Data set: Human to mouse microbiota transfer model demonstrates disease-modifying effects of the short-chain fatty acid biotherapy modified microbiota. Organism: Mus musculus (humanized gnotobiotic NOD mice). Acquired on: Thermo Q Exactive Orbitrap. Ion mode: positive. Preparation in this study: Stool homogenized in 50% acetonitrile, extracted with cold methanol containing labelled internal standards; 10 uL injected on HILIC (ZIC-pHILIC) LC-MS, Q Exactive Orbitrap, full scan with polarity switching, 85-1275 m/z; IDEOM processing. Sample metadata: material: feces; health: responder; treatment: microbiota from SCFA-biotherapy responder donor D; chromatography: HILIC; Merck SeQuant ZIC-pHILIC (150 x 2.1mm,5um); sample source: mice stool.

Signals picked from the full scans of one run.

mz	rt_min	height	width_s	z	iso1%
332.2799	7.73	1.6e6	15	-	-
337.1399	7.73	1.2e6	23	-	-
296.1621	7.73	1.0e6	14	-	-
373.2739	7.74	4.4e6	11	1	30
308.1728	7.74	3.5e6	11	-	-
230.1394	7.74	2.8e6	21	-	-
195.1134	7.74	1.1e6	10	-	-
197.0927	7.76	2.3e6	52	-	-
339.1550	7.76	1.8e6	49	-	-
467.2879	7.76	1.0e6	11	-	-
253.1552	7.76	1.0e6	23	-	-
278.1133	7.76	9.9e5	5	-	-
225.0764	7.76	9.7e5	4	-	-
174.1494	7.77	3.0e6	14	-	-
319.2022	7.77	2.7e6	13	-	-
339.1067	7.77	2.0e6	8	-	-
355.2636	7.77	1.9e6	23	-	-
240.0985	7.77	1.7e6	10	-	-
365.1455	7.77	1.6e6	11	-	-
366.1774	7.77	1.5e6	35	-	-
224.1133	7.77	1.3e6	12	-	-
358.1495	7.77	1.3e6	44	-	-
255.1340	7.79	3.3e6	26	-	-
364.2233	7.79	2.4e6	17	-	-
120.0446	7.79	1.6e6	9	-	-
383.2184	7.79	1.4e6	11	-	-
193.1090	7.79	1.3e6	8	-	-
451.1931	7.79	1.1e6	24	-	-
290.1027	7.80	2.1e6	15	-	-
179.0708	7.80	1.5e6	16	-	-
162.0554	7.80	1.4e6	10	-	-
311.1610	7.82	5.0e6	20	-	-
316.1900	7.82	3.7e6	19	-	-
270.1337	7.82	2.9e6	19	-	-
180.1023	7.82	1.3e6	22	-	-
375.1751	7.82	1.0e6	14	-	-
147.0767	7.82	9.5e5	15	-	-
628.1877	7.83	3.2e6	36	1	40
239.1031	7.83	3.1e6	15	-	-
231.1065	7.83	2.6e6	24	-	-
230.1586	7.83	1.9e6	27	-	-
421.2110	7.83	1.1e6	17	-	-
388.1599	7.83	9.9e5	12	-	-
298.1280	7.85	3.2e6	24	-	-
493.1413	7.85	2.2e6	11	-	-
300.1439	7.85	1.7e6	32	-	-
207.0659	7.85	1.1e6	21	-	-
234.0881	7.86	2.0e6	17	-	-
406.1710	7.86	1.5e6	21	-	-
282.1452	7.86	1.4e6	37	-	-
267.0977	7.86	1.3e6	43	-	-
235.0602	7.86	1.2e6	15	-	-
468.2538	7.86	1.0e6	15	-	-
283.1289	7.86	9.8e5	18	-	-
124.0568	7.88	3.2e6	5	-	-
124.0273	7.88	2.1e6	12	-	-
206.0930	7.89	2.7e6	14	-	-
237.0985	7.89	2.4e6	14	-	-
333.1566	7.89	2.1e6	20	-	-
166.0867	7.89	1.8e6	31	-	-
222.0986	7.89	1.5e6	46	-	-
312.1591	7.89	1.3e6	24	-	-
453.2356	7.89	1.2e6	13	-	-
280.1404	7.89	1.2e6	22	-	-
346.1495	7.89	1.2e6	24	-	-
277.1180	7.89	1.0e6	9	-	-
351.1676	7.91	5.2e6	21	-	-
124.0490	7.91	4.0e6	16	-	-
288.1441	7.91	3.2e6	35	-	-
124.0243	7.91	3.1e6	14	-	-
302.1228	7.91	1.9e6	27	-	-
210.0877	7.91	1.8e6	13	-	-
400.1599	7.91	1.6e6	16	-	-
340.1982	7.91	1.5e6	27	-	-
124.0027	7.91	1.4e6	12	-	-
260.0922	7.91	1.2e6	14	-	-
300.1577	7.91	1.0e6	9	-	-
309.1447	7.92	2.0e6	70	-	-
294.1332	7.92	2.0e6	21	-	-
125.0367	7.92	1.7e6	16	-	-
196.0611	7.92	1.2e6	21	-	-
209.1030	7.92	1.1e6	8	-	-
120.0559	7.94	3.7e6	10	-	-
266.1025	7.94	2.9e6	49	-	-
276.1084	7.94	1.9e6	29	-	-
220.1085	7.94	1.9e6	18	-	-
285.0955	7.94	1.1e6	52	-	-
301.0860	7.95	2.4e6	21	-	-
134.0814	7.95	1.7e6	15	-	-
227.0919	7.95	1.3e6	32	-	-
263.1141	7.95	1.1e6	11	-	-
279.1083	7.95	1.1e6	10	-	-
382.1137	7.95	1.1e6	18	-	-
452.3228	7.95	1.0e6	30	-	-
245.1026	7.97	3.2e6	14	-	-
186.1132	7.97	2.2e6	34	-	-
234.0435	7.97	1.6e6	11	-	-
329.1707	7.97	1.1e6	14	-	-
228.1793	7.97	1.1e6	21	-	-
124.0533	7.98	4.4e6	12	-	-
124.0321	7.98	3.5e6	12	-	-
111.0442	7.98	2.5e6	16	-	-
316.1520	7.98	1.7e6	40	-	-
124.0750	7.98	1.5e6	9	-	-
318.1550	7.98	1.4e6	25	-	-
290.1717	8.00	3.9e6	35	1	19
184.0973	8.00	2.9e6	34	-	-
556.1559	8.00	2.4e6	19	-	-
484.1223	8.00	1.9e6	14	-	-
320.1248	8.00	1.9e6	11	-	-
315.0982	8.00	1.8e6	9	-	-
361.1590	8.00	1.4e6	14	-	-
238.1441	8.00	1.4e6	20	-	-
387.1769	8.00	1.2e6	16	-	-
223.0604	8.00	1.1e6	14	-	-
311.1239	8.00	1.0e6	47	-	-
328.1024	8.00	1.0e6	12	-	-
379.1501	8.00	9.8e5	54	-	-
154.0866	8.01	1.9e6	17	-	-
194.1180	8.01	1.7e6	22	-	-
183.0770	8.01	1.6e6	24	-	-
342.1184	8.01	1.6e6	33	-	-
198.0438	8.01	1.2e6	34	-	-
435.2719	8.01	1.2e6	7	-	-
331.1983	8.03	3.8e6	34	-	-
318.0975	8.03	2.3e6	18	-	-
360.2133	8.03	1.9e6	15	-	-
211.1191	8.03	1.7e6	12	-	-
225.0762	8.03	1.2e6	62	-	-
282.1093	8.03	1.1e6	21	-	-
181.0509	8.03	1.1e6	65	-	-
130.0865	8.03	1.0e6	28	-	-
270.1653	8.03	1.0e6	20	-	-
182.0485	8.03	1.0e6	15	-	-
272.0639	8.03	9.6e5	15	-	-
265.1182	8.05	2.7e6	46	-	-
192.0517	8.05	2.3e6	14	-	-
238.0825	8.05	2.1e6	11	-	-
268.1044	8.05	1.4e6	16	-	-
327.1025	8.05	1.3e6	34	-	-
278.1024	8.05	1.3e6	42	-	-
416.1548	8.05	1.0e6	45	-	-
491.2451	8.05	9.9e5	13	-	-
192.0845	8.06	4.0e6	15	-	-
233.1028	8.06	2.6e6	21	-	-
210.1131	8.06	2.3e6	27	-	-
192.0987	8.06	2.0e6	10	-	-
230.0217	8.06	1.1e6	16	-	-
405.1062	8.08	4.3e6	13	1	32
286.1762	8.08	2.8e6	44	-	-
132.0444	8.08	2.0e6	12	-	-
383.1236	8.08	1.8e6	11	-	-
306.1557	8.08	1.2e6	24	-	-
209.0925	8.08	1.1e6	39	-	-
169.0764	8.09	2.7e6	12	-	-
380.1815	8.09	2.2e6	17	-	-
118.0653	8.09	2.1e6	14	-	-
148.0971	8.09	1.5e6	21	-	-
302.1724	8.09	1.4e6	22	-	-
217.0714	8.09	1.3e6	34	-	-
361.2092	8.09	1.2e6	45	-	-
190.1444	8.11	1.5e6	35	-	-
414.1397	8.11	1.4e6	43	-	-
213.1238	8.12	4.9e6	15	-	-
377.1710	8.12	2.8e6	16	-	-
213.1077	8.12	2.4e6	18	-	-
192.0944	8.12	1.9e6	16	-	-
410.1934	8.12	1.4e6	10	-	-
150.0553	8.12	1.3e6	15	-	-
312.1563	8.12	1.1e6	15	-	-
168.0659	8.14	3.8e6	18	-	-
150.0917	8.14	2.4e6	16	-	-
236.1285	8.14	1.0e6	12	-	-
221.0957	8.15	5.0e6	38	-	-
377.1458	8.15	4.6e6	17	1	19
240.0869	8.15	3.5e6	45	-	-
320.1823	8.15	2.8e6	33	-	-
302.1371	8.15	2.6e6	31	-	-
192.0893	8.15	1.9e6	13	-	-
321.1446	8.15	1.9e6	57	-	-
228.1345	8.15	1.7e6	16	-	-
467.2515	8.17	3.3e6	36	1	45
344.1333	8.17	1.2e6	121	-	-
637.3858	8.17	1.2e6	15	-	-
478.2398	8.17	1.1e6	10	-	-
250.1078	8.18	4.1e6	15	-	-
259.1656	8.18	2.9e6	40	-	-
187.1084	8.18	2.3e6	14	-	-
113.0347	8.18	1.9e6	13	-	-
346.1772	8.18	1.9e6	17	-	-
141.0662	8.18	1.2e6	14	-	-
357.1661	8.18	1.2e6	15	-	-
117.0547	8.18	1.0e6	9	-	-
204.0871	8.20	5.1e6	18	-	-
228.0984	8.20	5.0e6	17	-	-
241.1180	8.20	3.5e6	59	-	-
137.0712	8.20	2.8e6	15	-	-
338.1714	8.20	1.5e6	15	-	-
259.0764	8.20	1.4e6	32	-	-
335.1228	8.20	1.1e6	20	-	-
